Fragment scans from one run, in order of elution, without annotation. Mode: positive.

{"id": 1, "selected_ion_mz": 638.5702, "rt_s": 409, "mz": [223.0536, 271.2072, 279.1152, 335.1762, 453.1214, 509.1850, 565.2491, 582.2455, 621.3094, 638.5754], "intensity": [3, 2, 3, 4, 5, 21, 15, 1, 100, 2]}

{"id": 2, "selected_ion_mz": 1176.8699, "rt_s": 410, "mz": [309.2777, 561.4432, 562.4374, 562.5222, 621.3059, 637.4782, 638.3394, 638.4805, 1176.8655], "intensity": [9, 1, 1, 1, 5, 21, 3, 28, 100]}

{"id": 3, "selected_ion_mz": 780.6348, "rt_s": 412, "mz": [183.1404, 184.0749, 279.2380, 467.3687, 479.3356, 493.3891, 495.3957, 507.3654, 523.4691, 547.4796, 591.4982, 639.5501, 745.5712, 745.6266, 762.6237, 763.5699, 763.6072, 780.6265], "intensity": [2, 2, 2, 18, 3, 3, 2, 55, 3, 2, 24, 2, 5, 2, 3, 5, 28, 100]}

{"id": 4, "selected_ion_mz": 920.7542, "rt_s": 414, "mz": [573.4881, 575.5049, 587.4598, 589.4800, 591.4964, 591.5122, 605.4751, 611.4662, 629.4793, 743.6039, 753.6083, 767.6046, 767.6285, 785.6252, 849.6952, 867.7028, 885.7118, 920.7497], "intensity": [9, 3, 3, 7, 7, 4, 5, 17, 21, 4, 13, 4, 7, 11, 22, 100, 35, 69]}

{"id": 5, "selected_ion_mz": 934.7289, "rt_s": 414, "mz": [575.5016, 589.4851, 591.4827, 591.5031, 603.4572, 605.4767, 627.4592, 643.4578, 799.6277, 813.6299, 881.6834, 883.7009, 899.6945, 900.7261, 916.7007, 917.6904, 917.7233, 934.7319], "intensity": [5, 8, 3, 7, 10, 5, 7, 10, 3, 5, 10, 5, 14, 3, 3, 3, 4, 100]}

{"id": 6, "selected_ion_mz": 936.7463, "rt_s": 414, "mz": [467.3745, 545.3840, 589.4830, 591.4973, 605.4789, 611.4664, 627.4569, 645.4716, 753.6047, 759.5786, 767.6206, 783.6078, 801.6262, 849.6937, 867.7061, 883.6993, 901.7142, 936.7497], "intensity": [3, 4, 10, 4, 3, 5, 5, 5, 4, 3, 4, 3, 3, 6, 23, 12, 6, 100]}

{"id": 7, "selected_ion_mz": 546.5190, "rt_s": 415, "mz": [211.1994, 250.2612, 262.2550, 264.2664, 280.2637, 284.2909, 285.2340, 286.2468, 300.2641, 301.2567, 327.2799, 511.4611, 528.5117, 529.3817, 546.5183], "intensity": [5, 9, 45, 38, 14, 6, 6, 13, 8, 12, 7, 44, 11, 15, 100]}

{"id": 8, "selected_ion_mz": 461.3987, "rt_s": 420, "mz": [69.0674, 83.0852, 153.1610, 165.0925, 175.1061, 191.1083, 203.1104, 205.1242, 233.1469, 283.2993, 309.2181, 310.2204, 373.2448, 401.2787, 401.3389, 429.3746, 430.3722, 461.3988], "intensity": [2, 2, 2, 29, 2, 6, 3, 16, 1, 7, 4, 3, 4, 2, 12, 40, 10, 100]}

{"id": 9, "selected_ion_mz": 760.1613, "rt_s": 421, "mz": [86.0987, 125.0004, 184.0738, 741.6286], "intensity": [2, 3, 100, 3]}

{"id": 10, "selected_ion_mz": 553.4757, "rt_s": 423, "mz": [252.2672, 253.2724, 264.2685, 265.2721, 270.2806, 271.2839, 282.2791, 283.2823, 505.5190, 517.5179, 534.5230, 535.5267], "intensity": [4, 4, 48, 46, 1, 1, 6, 5, 3, 12, 7, 100]}

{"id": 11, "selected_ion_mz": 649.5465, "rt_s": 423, "mz": [59.0642, 337.2751, 562.4023, 632.5018, 649.5470], "intensity": [28, 1, 2, 7, 100]}

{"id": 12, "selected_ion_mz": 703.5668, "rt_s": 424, "mz": [184.0701, 267.2881, 279.2675, 280.2707, 311.2567, 312.2624, 313.2758, 314.2739, 339.2881, 340.2928, 364.2607, 365.2658, 392.2959, 393.2963, 462.2860, 463.3054, 562.5276, 685.5344], "intensity": [4, 5, 6, 4, 18, 19, 7, 7, 100, 100, 44, 33, 11, 12, 6, 7, 56, 12]}

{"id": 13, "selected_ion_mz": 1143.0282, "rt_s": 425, "mz": [264.2690, 282.2815, 516.5131, 534.5231, 552.5322, 574.5160, 590.4894, 591.4963, 1143.0245], "intensity": [8, 1, 4, 100, 72, 2, 5, 6, 11]}

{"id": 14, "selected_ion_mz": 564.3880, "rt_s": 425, "mz": [149.0968, 151.0757, 163.0752, 177.0895, 187.1101, 191.1062, 205.1254, 219.1396, 261.1838, 331.2657, 415.3580, 416.3648, 547.4691, 562.6203, 564.3923], "intensity": [3, 19, 1, 3, 2, 9, 5, 3, 1, 1, 100, 9, 2, 3, 76]}

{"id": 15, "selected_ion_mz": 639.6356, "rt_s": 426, "mz": [88.1121, 88.1254, 271.2038, 279.1227, 335.1754, 336.1787, 340.2890, 453.1193, 454.1406, 510.1861, 510.2087, 534.5163, 534.5361, 565.2313, 566.2543, 622.3128, 622.4318, 639.6407], "intensity": [11, 2, 3, 2, 3, 4, 2, 3, 5, 17, 6, 14, 3, 3, 11, 100, 2, 42]}

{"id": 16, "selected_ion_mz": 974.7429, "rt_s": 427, "mz": [283.2646, 309.2807, 579.5397, 605.4555, 911.7333, 916.6749, 921.6857, 921.7307, 957.5626, 957.6915, 957.7220, 974.7429], "intensity": [4, 11, 2, 1, 4, 2, 5, 12, 5, 1, 1, 100]}

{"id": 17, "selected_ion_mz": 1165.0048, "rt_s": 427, "mz": [574.5192, 613.4766, 613.5341, 1165.0106], "intensity": [88, 100, 1, 60]}

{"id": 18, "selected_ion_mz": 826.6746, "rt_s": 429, "mz": [184.0753, 263.2445, 467.3578, 491.3736, 495.4034, 507.3631, 591.4999, 603.5358, 619.5257, 722.5990, 723.4719, 766.4996, 767.4685, 767.5021, 773.6234, 775.6173, 790.4869, 791.6117], "intensity": [28, 12, 28, 65, 100, 78, 20, 66, 46, 11, 11, 94, 17, 16, 17, 11, 11, 25]}

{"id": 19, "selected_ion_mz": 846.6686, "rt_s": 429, "mz": [184.0705, 383.2462, 439.3450, 455.3206, 467.3723, 531.3705, 547.3957, 547.4816, 573.4030, 660.6031, 661.5961, 705.6082, 788.6143, 811.5790, 811.6227, 828.6310, 829.6277, 829.7031], "intensity": [19, 5, 8, 4, 7, 4, 2, 4, 4, 2, 10, 3, 100, 2, 7, 3, 6, 2]}

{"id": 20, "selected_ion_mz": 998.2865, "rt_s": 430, "mz": [221.0847, 223.0615, 266.9997, 281.0515, 297.0774, 341.0152, 355.0697, 371.1019, 415.0261, 415.0454, 429.0887, 445.1182, 503.1042, 519.1370, 725.1559, 963.2338, 963.2625, 998.2865], "intensity": [1, 1, 3, 9, 2, 9, 22, 22, 1, 1, 14, 12, 8, 2, 1, 4, 5, 100]}

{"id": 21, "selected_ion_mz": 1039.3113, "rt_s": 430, "mz": [59.0588, 59.0664, 283.2655, 309.2744, 310.2855, 1039.3182], "intensity": [3, 1, 7, 7, 7, 100]}

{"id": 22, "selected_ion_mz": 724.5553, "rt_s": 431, "mz": [88.1130, 171.1090, 266.2744, 361.2624, 364.2611, 437.3685, 465.3930, 489.3969, 581.5396, 582.5395, 583.5463, 639.5277, 642.4929, 689.5701, 724.5578], "intensity": [8, 4, 1, 13, 11, 3, 3, 5, 71, 52, 90, 16, 4, 14, 100]}

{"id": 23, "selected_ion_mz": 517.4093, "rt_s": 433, "mz": [55.0212, 89.0088, 115.0185, 143.0175, 144.0200, 145.0158, 161.0267, 329.2023, 330.2140, 331.2081, 482.4659, 517.4148], "intensity": [5, 1, 4, 18, 11, 22, 4, 2, 12, 28, 4, 100]}

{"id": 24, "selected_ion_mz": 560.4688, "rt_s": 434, "mz": [212.2115, 285.2421, 286.2466, 287.2492, 313.2742, 314.2772, 315.2808, 523.4694, 524.4768, 525.4778, 543.4885], "intensity": [1, 17, 30, 18, 16, 28, 22, 3, 7, 100, 9]}

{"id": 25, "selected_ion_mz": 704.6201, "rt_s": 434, "mz": [88.0806, 88.1143, 155.0116, 184.0729, 227.1284, 313.2681, 340.2733, 392.2783, 563.5361, 605.3043, 644.4366, 669.5145, 669.5492, 687.5490, 704.6133], "intensity": [10, 65, 1, 32, 3, 2, 2, 7, 8, 17, 29, 3, 6, 30, 100]}

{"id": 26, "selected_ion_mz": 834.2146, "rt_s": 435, "mz": [184.0669, 207.0345, 223.0620, 266.9985, 281.0525, 341.0179, 341.0287, 355.0704, 371.1012, 429.0940, 445.1167, 445.1309, 447.1078, 503.1253, 605.5213, 605.5499, 746.5549, 834.2161], "intensity": [2, 3, 7, 7, 9, 7, 3, 34, 39, 15, 11, 5, 3, 2, 3, 3, 3, 100]}

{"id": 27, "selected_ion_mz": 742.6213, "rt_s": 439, "mz": [184.0733, 213.1122, 337.2705, 339.2939, 365.3013, 378.2827, 404.3016, 406.3062, 469.3530, 551.5020, 601.5107, 601.5530, 627.5356, 707.5823, 707.6085, 724.6354, 725.5266, 725.5982], "intensity": [10, 25, 16, 15, 16, 14, 12, 16, 100, 58, 13, 17, 11, 50, 14, 24, 9, 12]}

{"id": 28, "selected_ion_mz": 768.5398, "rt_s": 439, "mz": [157.0830, 213.1120, 313.2766, 339.2970, 469.3534, 477.3576, 495.3674, 497.3881, 523.3947, 523.4642, 549.4825, 577.5136, 579.5303, 605.5461, 627.5499, 733.5952, 751.5804, 751.6163], "intensity": [3, 21, 4, 3, 57, 20, 100, 9, 9, 3, 13, 61, 14, 4, 35, 76, 7, 7]}

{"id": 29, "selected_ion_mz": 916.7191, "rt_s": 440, "mz": [277.2177, 293.2123, 309.2794, 573.4769, 587.4627, 589.4796, 591.5004, 603.4556, 605.4732, 625.4473, 627.4619, 643.4554, 863.6738, 865.6836, 865.7125, 881.6805, 899.6917, 916.7108], "intensity": [4, 3, 3, 2, 7, 10, 2, 2, 9, 2, 3, 16, 2, 4, 2, 25, 21, 100]}

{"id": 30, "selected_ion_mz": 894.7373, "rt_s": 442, "mz": [463.3374, 467.3712, 489.3552, 503.3714, 507.4044, 547.4683, 569.4603, 573.4893, 585.4540, 603.4592, 727.5796, 741.6011, 759.6127, 823.6784, 825.6910, 841.6910, 859.7022, 894.7372], "intensity": [8, 13, 7, 17, 8, 16, 5, 7, 9, 5, 6, 7, 15, 8, 48, 21, 6, 100]}

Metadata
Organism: Homo sapiens
Treatment: vehicle control (untreated)
Method: positive ion mode
Material: white adipose tissue
Data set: Metabolomics Workbench ST000675 - GNPS - Effects of rosiglitazone treatment on lipid composition
